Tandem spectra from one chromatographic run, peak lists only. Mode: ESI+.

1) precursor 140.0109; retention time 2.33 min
strong (>30%): 99.0041 97.0072 117.0214
medium (5-30%): 126.9810 78.9972 110.0058 80.9885 88.9935 124.9626 102.9923 105.9681 125.9730 122.9765 76.9627

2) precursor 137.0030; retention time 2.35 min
strong (>30%): 95.0089 95.9985 86.9921 104.0144 77.9874
medium (5-30%): 86.0030 116.0051 108.0076 76.9958 103.9962 102.9525 97.0023 99.0039 87.9287

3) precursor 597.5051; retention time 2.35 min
strong (>30%): 528.4971
medium (5-30%): 528.9904 507.4996 537.5010 519.5012 136.9711 498.4953 154.9846 451.4897 545.9529 172.9967 565.9536 545.4899 566.9588

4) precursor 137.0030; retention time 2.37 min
strong (>30%): 95.0099 86.9921 95.9986 104.0148
medium (5-30%): 86.0039 116.0055 87.9935 76.9973 125.0117 87.9282 118.0302
weak (<5%): 97.0055 116.9986 96.9912

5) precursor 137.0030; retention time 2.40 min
strong (>30%): 95.0093 95.9974 86.9928 104.0137
medium (5-30%): 77.9895 86.0035 116.0056 125.0116 97.0064 78.9952 99.0060 87.9278 74.0135
weak (<5%): 102.9559

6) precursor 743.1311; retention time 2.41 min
strong (>30%): 519.0581 683.1277 393.0269 177.0580 375.0144 234.9920
medium (5-30%): 665.1149 743.1246 520.0665 417.0235 342.9907 443.0461 684.1304 359.9918

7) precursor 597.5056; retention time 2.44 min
strong (>30%): 528.4958 165.0545 219.0184
medium (5-30%): 545.9618 365.0572 279.0226 136.9753 498.4980 339.1116 528.9985 261.0128 395.4807 537.5378 249.0341

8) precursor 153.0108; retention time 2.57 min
strong (>30%): 97.0068 78.9962 140.9782
medium (5-30%): 123.0092 141.0183 90.9765 104.9946 108.9882 141.9855 122.9698 109.0130 110.0191 132.0108 99.0086

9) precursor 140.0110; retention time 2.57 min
strong (>30%): 99.0033 97.0071 117.0074 115.0190
medium (5-30%): 110.0100 124.9633 90.9887 108.9705 122.9721 107.9959 78.9957 92.9944 108.9916 124.9994

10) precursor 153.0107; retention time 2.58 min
strong (>30%): 97.0067 78.9963
medium (5-30%): 141.0177 140.9796 101.0137 110.0193 109.0116 106.9770 118.0157 79.0207 123.0053 90.9483 124.9887 88.9852

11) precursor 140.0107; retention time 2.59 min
strong (>30%): 97.0079 99.0022 78.9963 88.9920
medium (5-30%): 125.9762 122.9711 115.0191 118.9938 124.9616 118.0178 87.0016 80.0505 90.9868 117.0143

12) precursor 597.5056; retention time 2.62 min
strong (>30%): 528.4982 519.4963 528.9970
medium (5-30%): 288.0969 287.0942 529.4965 537.4883 451.4874 507.5038 153.0201 538.0031 519.9874 136.9727 154.0170

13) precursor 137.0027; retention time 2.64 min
strong (>30%): 95.0089 95.9996 86.9921 104.0129 77.9879 86.0036
medium (5-30%): 116.0060 125.0104 97.0024 76.9974 87.9985 78.9975 86.9705
weak (<5%): 105.0115

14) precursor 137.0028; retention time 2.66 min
strong (>30%): 95.0090 86.9934 104.0140 95.9982
medium (5-30%): 77.9874 86.0018 87.9967 97.0045 116.0052 94.8736
weak (<5%): 108.0104 101.9995 103.8840 118.9452

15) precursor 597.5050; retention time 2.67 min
strong (>30%): 528.4990 528.9968
medium (5-30%): 519.4911 172.9983 498.4957 154.9866 442.4779 451.4862 433.9448 507.4956 545.9559 395.4789 565.9687 321.9213

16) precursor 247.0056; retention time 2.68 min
strong (>30%): 159.0065 187.0026 186.9276 171.9045 143.0126 153.8940 168.9173 143.9829 125.0018
medium (5-30%): 168.9903 90.9026 140.9968 189.9148 126.9266

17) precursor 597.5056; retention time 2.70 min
strong (>30%): 528.4979
medium (5-30%): 529.0016 519.4880 451.4915 154.9839 172.9968 565.9601 529.5004 537.4951 519.6835 519.9888 498.4808 538.0082 545.9624

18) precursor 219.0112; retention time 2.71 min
strong (>30%): 159.0081 143.9832
medium (5-30%): 140.9937 99.0023 143.9263 219.0097 158.9555 145.9752 122.9843
weak (<5%): 80.9920 142.9787 152.9517 91.0583 137.0117

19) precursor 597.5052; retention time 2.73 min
strong (>30%): 528.4969 136.9728
medium (5-30%): 519.4959 172.9984 154.9849 528.9930 170.9583 537.5018 565.9578 498.5046 442.4925 507.4942 545.9789 220.0227

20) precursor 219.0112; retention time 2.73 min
strong (>30%): 159.0071
medium (5-30%): 219.0116 143.9829 140.9971 200.9946 143.9287 158.9533 125.9726 78.9959 99.0038 134.9588 176.9781 161.0124 145.9749

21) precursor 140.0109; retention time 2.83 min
strong (>30%): 97.0073 78.9980 99.0020 88.9921
medium (5-30%): 110.0089 80.9944 124.9634 101.9969 109.9379 117.0155 118.9986 76.9254 120.0212 127.9533

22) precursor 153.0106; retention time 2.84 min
strong (>30%): 97.0078 78.9948
medium (5-30%): 101.0163 108.9850 118.0163 123.0073 79.0190 141.9885 140.9773 110.0170 122.9684 88.9916 133.9223 74.9296

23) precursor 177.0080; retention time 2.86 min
strong (>30%): 95.0091 104.0139 96.0056
medium (5-30%): 86.0026 117.0027 116.0068 105.0122 86.9953 147.0060 126.0095 125.0112 146.0082 117.9995 97.0059

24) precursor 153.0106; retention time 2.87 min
strong (>30%): 97.0070 110.0181
medium (5-30%): 140.9810 101.0135 123.0076 118.0151 78.9964 141.0156 74.9293 108.9891 115.0181 90.9469 88.9912 126.9687

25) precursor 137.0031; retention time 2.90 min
strong (>30%): 95.9979 95.0093 86.9925 86.0032 77.9865 97.0036 116.0044
medium (5-30%): 104.0137 125.0102 78.0136 87.9975 120.9627 76.9042
weak (<5%): 108.0081

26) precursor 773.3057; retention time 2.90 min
strong (>30%): 79.0210
medium (5-30%): 695.2654 599.2489 455.2032 161.0602 411.2182 413.1967 437.2000 423.0098 487.2315 409.1986 173.0964 248.9916 559.1365

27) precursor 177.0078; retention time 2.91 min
strong (>30%): 95.0091 104.0149
medium (5-30%): 116.0055 96.0044 86.0026 117.0037 87.0000 126.0087 146.0073 105.0113 147.0054 106.9998 118.0004 97.0004

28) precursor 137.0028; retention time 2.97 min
strong (>30%): 95.0089 86.9929 95.9981
medium (5-30%): 104.0131 86.0033 77.9881 116.0049 108.0094 88.0012
weak (<5%): 99.0091 117.0009 87.9289 80.9053 97.0085

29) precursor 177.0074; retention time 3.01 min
strong (>30%): 95.0088 104.0143 96.0064 86.0027
medium (5-30%): 116.0052 117.0024 86.9939 125.0102 117.9992 97.0004 87.9938 108.9932 126.0089 147.0073

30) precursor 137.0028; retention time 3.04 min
strong (>30%): 95.0091 95.9986 86.9911
medium (5-30%): 104.0138 86.0020 77.9875 97.0065 76.9992 107.9899
weak (<5%): 87.9958 99.0068 102.9484 116.0054 108.9932

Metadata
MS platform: Maxis II HD Bruker q-TOF
Study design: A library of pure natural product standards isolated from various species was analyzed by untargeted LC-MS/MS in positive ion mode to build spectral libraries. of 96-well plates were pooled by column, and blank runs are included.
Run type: standard
Project: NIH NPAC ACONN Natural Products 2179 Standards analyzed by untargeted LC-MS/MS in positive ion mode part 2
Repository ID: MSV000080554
